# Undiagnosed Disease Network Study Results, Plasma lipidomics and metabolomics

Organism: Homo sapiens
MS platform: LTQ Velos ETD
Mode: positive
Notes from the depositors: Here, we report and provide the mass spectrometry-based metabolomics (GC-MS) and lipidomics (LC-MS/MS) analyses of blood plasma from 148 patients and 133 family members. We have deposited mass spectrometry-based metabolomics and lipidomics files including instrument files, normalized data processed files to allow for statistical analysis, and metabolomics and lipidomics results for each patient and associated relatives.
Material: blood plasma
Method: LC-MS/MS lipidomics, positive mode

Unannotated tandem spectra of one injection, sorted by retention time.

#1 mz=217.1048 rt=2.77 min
    99.0339 = 12%
    111.0865 = 7%
    119.0505 = 7%
    129.1227 = 7%
    133.0116 = 7%
    135.0282 = 8%
    143.0764 = 9%
    145.1067 = 4%
    147.1877 = 3%
    153.1472 = 16%
    155.1446 = 40%
    157.0391 = 9%
    159.1328 = 5%
    171.1269 = 15%
    173.1243 = 100%
    175.1488 = 38%
    176.0579 = 13%
    182.1956 = 3%
    183.2114 = 13%
    185.1179 = 4%
    199.2163 = 64%
    200.1259 = 8%

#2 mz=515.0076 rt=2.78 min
    104.9921 = 33%
    186.9954 = 100%
    268.9156 = 9%
    268.9984 = 46%

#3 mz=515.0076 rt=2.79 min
    269.0402 = 4%
    350.9897 = 12%
    385.1308 = 6%
    432.9440 = 100%

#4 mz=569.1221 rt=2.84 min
    123.0416 = 12%
    137.0574 = 5%
    139.0154 = 2%
    179.0690 = 2%
    181.0837 = 4%
    193.0832 = 4%
    195.0992 = 4%
    197.0775 = 2%
    207.0999 = 3%
    209.0574 = 2%
    209.0784 = 8%
    221.1148 = 2%
    223.0947 = 4%
    225.0532 = 3%
    237.1093 = 5%
    249.1081 = 2%
    251.0885 = 2%
    251.1267 = 4%
    253.0848 = 3%
    267.1202 = 7%
    281.1344 = 2%
    311.1487 = 2%
    323.1473 = 2%
    325.1635 = 5%
    365.1080 = 2%
    381.1884 = 2%
    439.2350 = 3%
    569.1228 = 100%

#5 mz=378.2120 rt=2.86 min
    95.0699 = 22%
    97.0483 = 37%
    99.0225 = 72%
    101.0771 = 29%
    109.1360 = 24%
    111.0310 = 31%
    113.1089 = 33%
    115.1331 = 52%
    122.9812 = 46%
    125.0767 = 19%
    139.0813 = 17%
    141.1342 = 28%
    157.1772 = 41%
    159.1452 = 14%
    171.1711 = 17%
    248.1735 = 40%
    253.1339 = 19%
    279.1488 = 28%
    289.2647 = 25%
    290.3112 = 22%
    318.2236 = 20%
    320.2651 = 14%
    332.3199 = 15%
    342.3315 = 20%
    343.1951 = 30%
    359.2187 = 27%
    360.2184 = 100%
    361.2111 = 100%

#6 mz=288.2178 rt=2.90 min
    85.0875 = 22%
    127.1603 = 7%
    229.1864 = 100%
    271.2213 = 34%

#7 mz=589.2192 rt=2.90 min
    106.0650 = 52%
    123.0420 = 5%
    132.0444 = 5%
    181.0835 = 4%
    218.0564 = 18%
    235.0826 = 9%
    236.0706 = 45%
    253.0970 = 100%
    279.0766 = 6%
    311.1143 = 13%
    531.1688 = 6%

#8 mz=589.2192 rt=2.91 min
    235.1298 = 17%
    236.0668 = 6%
    253.1717 = 21%
    255.1291 = 5%
    267.2252 = 4%
    311.0876 = 27%
    326.9661 = 5%
    329.2148 = 42%
    355.0900 = 13%
    369.0965 = 3%
    383.2825 = 6%
    385.2668 = 5%
    399.2667 = 6%
    401.3158 = 4%
    443.2457 = 6%
    457.3230 = 9%
    459.3495 = 18%
    466.4438 = 9%
    467.4566 = 4%
    475.3478 = 3%
    500.4677 = 4%
    501.3377 = 8%
    515.3680 = 6%
    529.2786 = 7%
    531.1553 = 100%
    553.2719 = 4%
    571.3729 = 22%
    572.4272 = 7%

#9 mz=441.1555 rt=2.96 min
    102.1293 = 16%
    123.0164 = 23%
    137.0793 = 23%
    163.1471 = 23%
    184.1466 = 22%
    195.0597 = 19%
    197.1493 = 16%
    237.0631 = 20%
    251.0759 = 16%
    253.1232 = 27%
    267.1100 = 18%
    279.0439 = 24%
    293.1897 = 18%
    309.1632 = 39%
    311.0681 = 84%
    341.1517 = 45%
    351.2424 = 17%
    353.1442 = 41%
    367.1707 = 33%
    369.2042 = 17%
    381.1922 = 46%
    382.4027 = 16%
    383.1305 = 36%
    395.1898 = 29%
    405.1736 = 23%
    422.2715 = 32%
    423.2321 = 100%
    424.2540 = 27%

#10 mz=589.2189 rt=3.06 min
    459.1741 = 7%
    530.3630 = 4%
    531.1877 = 100%
    571.3596 = 9%
    572.2812 = 4%

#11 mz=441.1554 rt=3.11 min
    122.9055 = 11%
    180.9678 = 12%
    195.1603 = 10%
    209.0111 = 11%
    223.1180 = 12%
    237.0433 = 26%
    251.1129 = 11%
    253.1102 = 22%
    255.1642 = 11%
    265.1889 = 9%
    267.1078 = 10%
    269.1905 = 10%
    295.1250 = 17%
    305.2248 = 10%
    309.1810 = 16%
    311.1467 = 39%
    325.1824 = 15%
    351.1105 = 10%
    353.2600 = 23%
    367.2001 = 18%
    379.2094 = 9%
    381.0569 = 34%
    383.2322 = 10%
    395.3042 = 24%
    405.3741 = 14%
    422.2477 = 15%
    423.1891 = 100%
    424.3344 = 18%

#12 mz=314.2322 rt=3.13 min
    85.0382 = 21%
    135.0856 = 4%
    153.1074 = 10%
    255.1554 = 100%
    297.1263 = 4%
